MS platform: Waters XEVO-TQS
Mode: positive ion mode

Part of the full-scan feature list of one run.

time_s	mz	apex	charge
232	145.341	3.1e6	-
232	156.036	2.8e6	-
232	104.162	2.6e6	-
232	150.464	2.6e6	-
232	99.935	2.4e6	-
232	144.252	2.0e6	-
233	129.907	3.3e6	-
233	149.312	2.5e6	-
233	118.444	2.4e6	-
233	130.740	2.0e6	-
233	171.277	2.0e6	-
234	120.941	3.2e6	-
234	143.676	3.1e6	-
234	176.592	2.7e6	-
234	121.262	2.3e6	-
234	162.056	2.2e6	-
234	185.238	2.2e6	-
234	162.248	2.2e6	-
235	149.184	3.9e6	-
235	116.074	3.8e6	-
235	139.129	3.3e6	-
235	218.793	2.6e6	-
235	132.021	2.6e6	-
235	157.381	2.2e6	-
235	174.863	2.0e6	-
236	138.553	2.3e6	-
236	127.666	2.2e6	-
236	166.923	2.1e6	-
237	166.859	3.2e6	-
237	198.622	2.6e6	-
237	129.971	2.5e6	-
237	200.415	2.4e6	-
237	129.779	2.1e6	-
237	99.999	1.8e6	-
238	199.262	4.8e6	-
238	145.213	3.2e6	-
238	167.115	2.7e6	-
238	131.700	2.3e6	-
238	175.055	2.0e6	-
238	129.011	1.9e6	-
